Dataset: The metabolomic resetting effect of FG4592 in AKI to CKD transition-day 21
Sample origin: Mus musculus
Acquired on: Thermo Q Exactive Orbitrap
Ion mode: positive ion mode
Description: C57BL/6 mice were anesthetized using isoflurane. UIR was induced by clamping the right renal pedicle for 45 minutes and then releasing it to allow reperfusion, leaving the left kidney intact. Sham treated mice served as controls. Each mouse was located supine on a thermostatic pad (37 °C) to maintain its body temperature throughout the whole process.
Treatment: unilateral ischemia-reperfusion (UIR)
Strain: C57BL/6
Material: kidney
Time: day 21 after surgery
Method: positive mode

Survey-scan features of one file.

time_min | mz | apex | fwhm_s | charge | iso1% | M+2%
13.17 | 350.3 | 9.6e5 | 6 | - | - | -
13.17 | 198.0 | 9.5e5 | 79 | - | - | -
13.17 | 111.5 | 8.7e5 | 60 | - | - | -
13.17 | 128.1 | 7.8e5 | 21 | - | - | -
13.17 | 382.3 | 6.1e5 | 9 | - | - | -
13.17 | 286.3 | 5.9e5 | 8 | - | - | -
13.17 | 297.2 | 5.7e5 | 12 | - | - | -
13.17 | 131.1 | 5.2e5 | 12 | - | - | -
13.17 | 540.4 | 4.3e5 | 8 | - | - | -
13.17 | 568.3 | 2.3e5 | 17 | - | - | -
13.17 | 103.1 | 2.1e5 | 57 | - | - | -
13.19 | 332.3 | 2.9e6 | 6 | 1 | 25 | -
13.19 | 362.8 | 2.6e6 | 6 | - | - | -
13.19 | 269.1 | 2.1e6 | 5 | - | - | -
13.19 | 723.6 | 7.7e5 | 8 | - | - | -
13.19 | 112.5 | 5.4e5 | 11 | - | - | -
13.19 | 111.1 | 4.6e5 | 12 | - | - | -
13.19 | 154.1 | 2.4e5 | 53 | - | - | -
13.19 | 815.7 | 2.2e5 | 9 | - | - | -
13.22 | 185.0 | 2.0e6 | 56 | - | - | -
13.22 | 159.0 | 1.6e6 | 27 | - | - | -
13.22 | 196.0 | 1.1e6 | 44 | 1 | 12 | -
13.22 | 274.3 | 9.4e5 | 26 | - | - | -
13.22 | 127.0 | 8.7e5 | 78 | - | - | -
13.22 | 116.0 | 4.4e5 | 71 | - | - | -
13.22 | 237.0 | 3.5e5 | 45 | - | - | -
13.22 | 194.1 | 3.3e5 | 23 | - | - | -
13.22 | 138.1 | 3.0e5 | 26 | - | - | -
13.24 | 190.0 | 3.0e6 | 15 | - | - | -
13.24 | 415.2 | 2.4e6 | 5 | - | - | -
13.24 | 155.0 | 1.9e6 | 9 | - | - | -
13.24 | 437.2 | 1.8e6 | 5 | - | - | -
13.24 | 187.0 | 7.8e5 | 56 | - | - | -
13.24 | 146.1 | 5.1e5 | 36 | - | - | -
13.24 | 107.1 | 4.6e5 | 11 | - | - | -
13.24 | 344.3 | 3.7e5 | 11 | - | - | -
13.24 | 133.0 | 3.5e5 | 58 | - | - | -
13.24 | 253.1 | 2.7e5 | 12 | - | - | -
13.27 | 546.3 | 2.2e6 | 15 | 1 | 32 | 8
13.27 | 166.0 | 1.9e6 | 50 | - | - | -
13.27 | 442.4 | 1.9e6 | 6 | - | - | -
13.27 | 171.1 | 1.7e6 | 21 | - | - | -
13.27 | 207.0 | 1.4e6 | 51 | - | - | -
13.27 | 341.2 | 1.0e6 | 6 | - | - | -
13.27 | 315.3 | 9.2e5 | 6 | - | - | -
13.27 | 99.5 | 4.9e5 | 56 | - | - | -
13.27 | 209.0 | 4.7e5 | 84 | - | - | -
13.27 | 193.0 | 4.6e5 | 44 | - | - | -
13.27 | 267.1 | 4.5e5 | 9 | - | - | -
13.27 | 200.0 | 4.0e5 | 59 | - | - | -
13.27 | 144.0 | 3.5e5 | 82 | - | - | -
13.27 | 182.0 | 2.2e5 | 29 | - | - | -
13.30 | 157.0 | 4.1e6 | 48 | - | - | -
13.30 | 132.5 | 3.1e6 | 56 | 1 | 14 | -
13.30 | 314.3 | 2.5e6 | 6 | 1 | 9 | -
13.30 | 142.0 | 2.5e6 | 87 | - | - | -
13.30 | 354.3 | 2.5e6 | 8 | 1 | 24 | -
13.30 | 358.2 | 1.9e6 | 25 | - | - | -
13.30 | 137.0 | 1.5e6 | 5 | - | - | -
13.30 | 183.0 | 1.4e6 | 23 | - | - | -
13.30 | 398.4 | 1.4e6 | 6 | 1 | 12 | -
13.30 | 130.5 | 1.0e6 | 30 | - | - | -
13.30 | 226.0 | 8.9e5 | 47 | - | - | -
13.30 | 297.2 | 7.8e5 | 8 | - | - | -
13.30 | 317.2 | 6.8e5 | 17 | - | - | -
13.30 | 109.5 | 6.2e5 | 53 | - | - | -
13.30 | 223.1 | 6.0e5 | 42 | - | - | -
13.30 | 310.3 | 6.0e5 | 9 | 1 | 30 | -
13.30 | 151.1 | 5.3e5 | 6 | - | - | -
13.30 | 111.1 | 5.0e5 | 8 | - | - | -
13.30 | 91.5 | 4.7e5 | 18 | - | - | -
13.30 | 219.2 | 3.7e5 | 8 | - | - | -
13.30 | 177.1 | 3.2e5 | 11 | - | - | -
13.30 | 265.2 | 2.9e5 | 11 | - | - | -
13.30 | 182.0 | 2.8e5 | 41 | - | - | -
13.32 | 470.3 | 9.8e5 | 9 | 1 | 30 | -
13.32 | 718.5 | 8.8e5 | 32 | - | - | -
13.32 | 335.2 | 8.7e5 | 14 | - | - | -
13.32 | 239.2 | 6.6e5 | 5 | - | - | -
13.32 | 738.5 | 4.0e5 | 33 | 1 | 48 | -
13.32 | 174.1 | 2.8e5 | 17 | - | - | -
13.32 | 100.5 | 2.1e5 | 24 | - | - | -
13.35 | 193.1 | 8.7e5 | 21 | - | - | -
13.35 | 206.1 | 2.9e5 | 58 | - | - | -
13.35 | 430.4 | 2.6e5 | 9 | - | - | -
13.35 | 289.3 | 2.2e5 | 14 | - | - | -
13.37 | 526.3 | 2.9e6 | 21 | 1 | 27 | -
13.37 | 472.3 | 2.1e6 | 4 | - | - | -
13.37 | 269.1 | 1.7e6 | 11 | - | - | -
13.37 | 329.0 | 1.4e6 | 6 | - | - | -
13.37 | 150.1 | 8.0e5 | 30 | - | - | -
13.37 | 787.7 | 6.1e5 | 20 | - | - | -
13.37 | 140.1 | 6.1e5 | 14 | - | - | -
13.37 | 330.3 | 4.2e5 | 14 | - | - | -
13.37 | 386.3 | 3.3e5 | 6 | - | - | -
13.37 | 183.1 | 2.4e5 | 20 | - | - | -
13.37 | 99.0 | 2.1e5 | 15 | - | - | -
13.40 | 462.4 | 2.5e6 | 4 | - | - | -
13.40 | 166.1 | 2.1e6 | 24 | - | - | -
13.40 | 358.3 | 1.6e6 | 7 | 1 | 15 | -
